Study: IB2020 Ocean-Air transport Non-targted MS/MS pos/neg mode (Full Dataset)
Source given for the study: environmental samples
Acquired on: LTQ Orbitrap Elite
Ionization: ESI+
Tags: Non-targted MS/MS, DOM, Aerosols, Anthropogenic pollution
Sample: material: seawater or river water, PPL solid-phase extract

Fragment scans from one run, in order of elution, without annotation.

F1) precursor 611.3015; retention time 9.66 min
139.0141 = 149;
183.0624 = 102;
184.0724 = 108;
201.0333 = 110;
211.0930 = 106;
225.1088 = 76;
313.2725 = 66;
387.1999 = 67;
401.2158 = 101;
409.1807 = 718;
411.1360 = 317;
411.3074 = 222;
423.1960 = 745;
451.2269 = 999;
469.3495 = 80;
531.3836 = 766;
593.3381 = 88;
611.2989 = 930

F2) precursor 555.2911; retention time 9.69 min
70.9616 = 60;
71.9967 = 63;
72.0592 = 67;
85.1163 = 63;
95.0845 = 132;
108.8925 = 78;
109.0999 = 186;
134.8421 = 60;
149.0941 = 109;
155.0094 = 436;
171.8047 = 99;
188.0433 = 64;
213.7695 = 78;
303.2161 = 63;
313.2707 = 293;
398.3062 = 60;
475.3420 = 172;
555.2993 = 999

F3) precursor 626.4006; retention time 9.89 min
58.0364 = 44;
101.0940 = 37;
101.8731 = 36;
123.9603 = 44;
125.8758 = 39;
127.1187 = 42;
128.0567 = 37;
162.8724 = 36;
164.9030 = 37;
184.0722 = 999;
188.1660 = 41;
340.9064 = 45;
342.3506 = 36;
363.2975 = 38;
404.3615 = 36;
473.4870 = 35;
480.2606 = 39;
574.1895 = 40

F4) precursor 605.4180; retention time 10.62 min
95.0847 = 127;
119.0846 = 108;
129.0537 = 146;
131.0844 = 123;
133.1003 = 138;
135.1158 = 128;
155.0694 = 139;
159.1159 = 160;
161.1314 = 107;
173.1315 = 157;
213.1625 = 175;
215.1781 = 180;
229.1934 = 108;
239.1781 = 157;
255.1727 = 135;
257.1884 = 223;
513.3697 = 175;
605.4183 = 999

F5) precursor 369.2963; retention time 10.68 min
368.1049 = 58;
368.4228 = 162;
369.1120 = 999;
369.2951 = 479;
369.4247 = 53

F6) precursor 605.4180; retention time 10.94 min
95.0847 = 14;
129.0537 = 19;
133.1001 = 14;
159.1162 = 15;
213.1621 = 13;
215.1783 = 16;
229.1938 = 14;
239.1780 = 17;
257.1886 = 20;
428.3057 = 25;
459.2149 = 44;
513.2242 = 20;
517.2557 = 16;
545.2509 = 999;
546.2542 = 201;
573.2455 = 210;
574.2486 = 44;
605.4159 = 51

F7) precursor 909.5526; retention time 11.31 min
211.2045 = 20;
285.2420 = 73;
347.0940 = 122;
359.8120 = 24;
365.1038 = 66;
405.1326 = 52;
469.2741 = 140;
470.2772 = 20;
519.2855 = 39;
533.2509 = 27;
631.3261 = 712;
632.3268 = 121;
681.3422 = 264;
682.3387 = 55;
747.4970 = 100;
748.4930 = 46;
871.5473 = 43;
909.5482 = 999

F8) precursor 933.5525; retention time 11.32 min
97.0275 = 45;
158.0804 = 59;
218.0999 = 42;
239.2362 = 49;
313.2712 = 173;
347.0918 = 204;
365.1036 = 72;
405.1329 = 170;
497.3045 = 209;
498.3082 = 62;
515.2596 = 81;
659.3563 = 999;
660.3600 = 376;
677.3086 = 174;
678.3093 = 69;
771.4973 = 86;
772.4984 = 63;
933.5473 = 787

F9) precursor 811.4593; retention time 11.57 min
230.9922 = 56;
270.9845 = 211;
273.1798 = 101;
285.2420 = 62;
288.9958 = 57;
301.2102 = 162;
314.2756 = 52;
325.2334 = 103;
329.0246 = 121;
357.2390 = 46;
375.2492 = 175;
385.1747 = 89;
518.4286 = 43;
555.2172 = 950;
583.2481 = 999;
584.2408 = 49;
585.4449 = 466;
811.4546 = 849

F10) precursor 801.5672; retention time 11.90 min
57.0303 = 48;
79.9569 = 46;
97.1294 = 44;
101.8550 = 47;
104.1063 = 175;
105.8811 = 48;
149.9919 = 88;
170.9449 = 49;
184.0724 = 99;
381.6626 = 57;
438.3214 = 45;
517.1848 = 235;
521.3033 = 89;
568.2497 = 46;
586.0338 = 45;
695.0604 = 48;
697.1120 = 55;
801.5632 = 999

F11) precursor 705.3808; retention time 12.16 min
51.8990 = 21;
205.1244 = 22;
208.7539 = 25;
273.0254 = 24;
317.0028 = 23;
327.0755 = 228;
350.8271 = 28;
359.1952 = 23;
435.7841 = 21;
443.3315 = 56;
453.2159 = 369;
479.2728 = 58;
479.3310 = 26;
523.2921 = 81;
572.5538 = 23;
579.3561 = 218;
693.3099 = 25;
705.3796 = 999

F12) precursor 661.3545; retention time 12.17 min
91.8970 = 29;
99.1372 = 26;
172.9426 = 28;
182.8376 = 30;
195.0012 = 65;
195.0990 = 50;
210.8987 = 27;
340.7087 = 27;
377.9555 = 29;
399.3050 = 47;
400.0712 = 30;
405.2213 = 77;
479.2715 = 208;
484.9680 = 27;
489.3491 = 187;
495.0155 = 27;
541.4031 = 48;
661.3454 = 999

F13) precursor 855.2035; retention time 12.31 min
75.8988 = 57;
88.9651 = 54;
125.8775 = 68;
162.9052 = 63;
188.8766 = 99;
216.9268 = 59;
310.8814 = 79;
327.1927 = 99;
345.2020 = 178;
398.0603 = 64;
399.2464 = 181;
412.8782 = 66;
477.2771 = 64;
627.0236 = 69;
629.4124 = 509;
674.4321 = 71;
793.8052 = 89;
855.2000 = 999

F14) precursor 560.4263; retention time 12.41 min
66.9394 = 49;
67.0722 = 47;
70.0136 = 46;
77.0678 = 48;
84.8873 = 61;
97.9840 = 52;
146.9053 = 49;
334.2344 = 237;
560.4323 = 999

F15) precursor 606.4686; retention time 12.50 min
52.9478 = 49;
62.0649 = 48;
72.0090 = 49;
88.0475 = 50;
105.9281 = 48;
121.9811 = 50;
124.0051 = 104;
155.1307 = 54;
272.8602 = 58;
334.2383 = 712;
336.7798 = 57;
348.2483 = 999;
350.3990 = 60;
352.2488 = 348;
353.0631 = 62;
519.3084 = 58;
570.4446 = 82;
571.0745 = 54

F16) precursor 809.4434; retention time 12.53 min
206.7714 = 10;
230.9933 = 17;
245.9613 = 10;
270.9846 = 158;
273.1786 = 72;
288.9948 = 27;
299.1933 = 90;
329.0260 = 82;
333.2363 = 18;
453.2800 = 11;
555.2172 = 999;
556.2195 = 91;
563.9086 = 11;
581.2323 = 600;
582.2362 = 61;
721.8588 = 11;
779.6246 = 10;
809.4395 = 779

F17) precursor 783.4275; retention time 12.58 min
270.9843 = 107;
273.1783 = 92;
274.1807 = 12;
288.9948 = 24;
329.0258 = 51;
453.2791 = 20;
555.2170 = 999;
556.2201 = 247;
557.2156 = 18;
783.4242 = 463

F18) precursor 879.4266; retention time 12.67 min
185.9567 = 13;
270.9840 = 141;
288.9935 = 29;
321.1776 = 206;
323.0379 = 15;
329.0242 = 109;
336.9719 = 13;
355.2213 = 31;
365.8853 = 14;
499.2330 = 14;
501.2763 = 33;
555.2136 = 13;
603.2161 = 999;
604.2118 = 21;
764.2089 = 14;
808.3848 = 16;
816.0051 = 21;
879.4204 = 358

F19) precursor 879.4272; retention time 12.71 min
101.8950 = 18;
137.9065 = 18;
155.1403 = 18;
173.1664 = 18;
222.0196 = 17;
270.9838 = 181;
288.9915 = 42;
321.1776 = 230;
323.0347 = 20;
329.0257 = 120;
347.0355 = 18;
355.2221 = 28;
501.2723 = 32;
577.1940 = 44;
603.2158 = 999;
783.1705 = 18;
811.4269 = 38;
879.4236 = 364

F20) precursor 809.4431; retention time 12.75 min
76.8749 = 33;
141.9796 = 37;
234.7652 = 29;
247.8013 = 29;
269.9261 = 29;
270.9843 = 191;
273.1770 = 60;
299.1939 = 85;
329.0255 = 97;
334.1678 = 32;
486.6624 = 45;
555.1403 = 37;
555.2174 = 999;
581.2316 = 582;
583.4261 = 49;
625.1414 = 33;
645.1149 = 30;
809.4399 = 790

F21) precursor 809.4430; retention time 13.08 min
86.8948 = 16;
230.9904 = 26;
270.9838 = 218;
273.1781 = 85;
288.9941 = 25;
299.1936 = 117;
307.2208 = 21;
320.3878 = 14;
329.0258 = 95;
461.9403 = 14;
524.3223 = 14;
553.2089 = 14;
555.2169 = 999;
556.2175 = 63;
581.2322 = 886;
582.2377 = 74;
757.4828 = 14;
809.4385 = 851

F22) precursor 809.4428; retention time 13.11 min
123.8533 = 14;
141.1111 = 15;
270.9836 = 192;
273.1781 = 89;
288.9936 = 47;
295.7573 = 14;
299.1940 = 129;
307.2209 = 21;
329.0257 = 130;
453.2786 = 24;
513.6097 = 15;
555.2170 = 999;
556.2204 = 44;
559.2541 = 15;
581.2325 = 895;
582.2339 = 53;
672.1940 = 14;
809.4396 = 872

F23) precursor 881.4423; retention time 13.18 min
230.9924 = 19;
270.9840 = 285;
271.9873 = 19;
288.9940 = 55;
321.1778 = 139;
322.1820 = 23;
323.0401 = 13;
323.1936 = 153;
324.1980 = 24;
329.0254 = 167;
355.2223 = 18;
357.2379 = 15;
503.2926 = 18;
603.2167 = 999;
604.2200 = 264;
605.2320 = 700;
606.2363 = 182;
881.4391 = 647

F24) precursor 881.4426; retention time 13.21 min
230.9931 = 21;
270.9841 = 295;
288.9950 = 52;
321.1779 = 155;
322.1819 = 28;
323.1937 = 155;
324.1972 = 30;
329.0253 = 153;
355.2224 = 21;
357.2390 = 20;
501.2773 = 21;
503.2905 = 18;
603.2167 = 999;
604.2193 = 312;
605.2318 = 734;
606.2354 = 210;
607.2330 = 24;
881.4388 = 628

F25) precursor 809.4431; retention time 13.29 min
52.9170 = 36;
226.1316 = 32;
270.9836 = 230;
273.1790 = 128;
285.2387 = 55;
286.2421 = 60;
288.9944 = 47;
297.1801 = 92;
299.1925 = 129;
329.0266 = 121;
371.2165 = 77;
372.2204 = 67;
555.2168 = 999;
581.2331 = 920;
581.4037 = 117;
582.4123 = 35;
583.4111 = 112;
809.4379 = 951

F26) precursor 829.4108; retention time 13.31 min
270.9840 = 108;
273.1779 = 46;
288.9947 = 20;
307.2252 = 12;
319.1621 = 128;
329.0252 = 131;
453.2806 = 16;
555.2167 = 999;
556.2197 = 28;
601.2009 = 147;
602.1968 = 10;
829.4082 = 263

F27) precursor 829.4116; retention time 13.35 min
270.9843 = 107;
273.1791 = 27;
288.9938 = 14;
319.1624 = 134;
329.0252 = 116;
453.2762 = 12;
555.2169 = 999;
556.2186 = 25;
601.2013 = 159;
829.4087 = 282

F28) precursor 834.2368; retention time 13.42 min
91.0565 = 290;
149.0440 = 198;
167.0543 = 569;
221.0828 = 182;
225.0414 = 296;
239.0934 = 783;
240.0935 = 242;
241.0894 = 170;
285.0073 = 250;
299.0597 = 999;
300.0603 = 349;
301.0574 = 389;
355.0676 = 717;
356.0683 = 367;
357.0648 = 551;
359.0260 = 404;
360.0265 = 185;
361.0238 = 262

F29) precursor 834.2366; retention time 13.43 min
91.0565 = 259;
149.0436 = 201;
167.0542 = 560;
221.0830 = 160;
225.0413 = 270;
239.0934 = 872;
240.0934 = 240;
241.0898 = 204;
285.0073 = 300;
299.0594 = 999;
300.0597 = 381;
301.0574 = 430;
355.0673 = 794;
356.0679 = 409;
357.0653 = 661;
359.0254 = 425;
360.0257 = 231;
361.0231 = 293

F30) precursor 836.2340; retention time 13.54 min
91.0563 = 212;
167.0540 = 580;
239.0931 = 686;
240.0923 = 274;
241.0901 = 447;
287.0064 = 206;
299.0599 = 690;
300.0603 = 418;
301.0565 = 753;
302.0572 = 236;
355.0677 = 495;
356.0691 = 413;
357.0647 = 999;
358.0658 = 284;
359.0250 = 246;
359.0642 = 233;
360.0264 = 230;
361.0242 = 450

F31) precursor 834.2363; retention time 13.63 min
91.0563 = 311;
149.0435 = 180;
167.0539 = 674;
225.0421 = 374;
239.0935 = 812;
240.0932 = 355;
241.0909 = 160;
285.0084 = 268;
299.0596 = 999;
300.0587 = 455;
301.0574 = 460;
303.0181 = 194;
355.0671 = 824;
356.0685 = 450;
357.0653 = 599;
359.0250 = 409;
360.0285 = 231;
361.0242 = 307

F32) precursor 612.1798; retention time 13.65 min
91.0564 = 391;
114.0723 = 102;
167.0541 = 296;
221.0824 = 107;
239.0931 = 510;
240.0938 = 156;
241.0899 = 238;
285.0074 = 215;
287.0071 = 154;
299.0592 = 354;
300.0594 = 152;
301.0570 = 308;
303.0177 = 118;
355.0672 = 623;
356.0677 = 355;
357.0652 = 999;
375.0757 = 150;
420.9896 = 188

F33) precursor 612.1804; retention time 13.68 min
91.0565 = 433;
167.0541 = 321;
221.0828 = 127;
239.0931 = 569;
240.0943 = 163;
241.0900 = 261;
285.0071 = 239;
287.0070 = 174;
299.0595 = 409;
300.0596 = 187;
301.0568 = 314;
303.0182 = 144;
355.0670 = 611;
356.0677 = 374;
357.0652 = 999;
373.0772 = 113;
375.0752 = 155;
420.9898 = 235

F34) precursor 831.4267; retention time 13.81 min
230.9916 = 15;
270.9838 = 230;
271.9846 = 16;
273.1781 = 101;
274.1807 = 16;
288.9941 = 44;
321.1779 = 122;
322.1803 = 21;
329.0248 = 126;
355.0670 = 14;
355.2210 = 16;
453.2752 = 15;
501.2760 = 15;
555.2162 = 999;
556.2189 = 205;
603.2159 = 568;
604.2194 = 166;
831.4226 = 565

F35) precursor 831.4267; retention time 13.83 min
198.9629 = 12;
230.9924 = 20;
270.9839 = 214;
273.1781 = 93;
274.1816 = 16;
288.9949 = 47;
321.1776 = 127;
322.1798 = 24;
323.0376 = 15;
329.0252 = 115;
330.0276 = 13;
355.2200 = 15;
555.2164 = 999;
556.2198 = 244;
557.2170 = 23;
603.2161 = 603;
604.2186 = 171;
831.4227 = 677

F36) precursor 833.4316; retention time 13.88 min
110.9202 = 27;
130.9651 = 26;
270.9841 = 133;
271.9869 = 27;
272.9799 = 67;
273.1776 = 58;
290.9919 = 26;
321.1754 = 94;
323.1835 = 28;
350.3035 = 39;
501.2799 = 28;
555.2184 = 173;
556.2196 = 335;
557.2174 = 645;
603.2083 = 75;
604.2200 = 244;
605.2193 = 518;
833.4274 = 999

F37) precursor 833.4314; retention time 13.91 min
130.9823 = 25;
135.9140 = 30;
270.9844 = 109;
271.9859 = 69;
272.9795 = 72;
273.1765 = 71;
290.1285 = 27;
321.1767 = 89;
322.1802 = 46;
329.0244 = 41;
331.0219 = 52;
555.2156 = 234;
556.2193 = 372;
557.2168 = 702;
603.2076 = 63;
604.2190 = 267;
605.2165 = 558;
833.4274 = 999

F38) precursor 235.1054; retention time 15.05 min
111.0527 = 153;
151.0380 = 474;
151.0735 = 31;
157.0992 = 17;
161.0941 = 21;
175.0746 = 43;
175.1097 = 37;
179.0683 = 21;
179.1049 = 37;
189.0895 = 34;
189.1255 = 22;
193.0836 = 19;
193.1210 = 21;
207.1001 = 27;
217.0845 = 44;
217.1204 = 57;
217.1583 = 17;
235.1038 = 999

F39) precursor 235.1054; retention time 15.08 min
111.0527 = 170;
119.0845 = 24;
147.0790 = 29;
151.0379 = 492;
175.0743 = 38;
175.1105 = 61;
179.1054 = 39;
189.0886 = 54;
189.1249 = 44;
193.0845 = 15;
193.1202 = 42;
203.1045 = 26;
207.0986 = 25;
207.1359 = 21;
217.0838 = 40;
217.1198 = 62;
217.1556 = 23;
235.1040 = 999

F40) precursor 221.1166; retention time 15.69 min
57.0296 = 29;
81.0062 = 29;
147.0788 = 32;
147.1156 = 30;
151.0743 = 30;
153.0903 = 29;
161.0583 = 55;
161.0945 = 84;
165.0534 = 231;
169.8214 = 33;
175.0728 = 37;
175.1104 = 88;
175.1461 = 46;
179.1051 = 225;
193.1208 = 73;
203.0684 = 54;
203.1049 = 115;
221.1140 = 999

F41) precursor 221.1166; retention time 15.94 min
121.0641 = 54;
133.1000 = 46;
137.0584 = 40;
147.1154 = 45;
161.0585 = 39;
161.0951 = 81;
165.0534 = 231;
165.0892 = 48;
175.0732 = 48;
175.1106 = 115;
175.1468 = 45;
179.1054 = 242;
193.0846 = 62;
193.1208 = 60;
193.1575 = 30;
203.0682 = 51;
203.1052 = 123;
221.1141 = 999
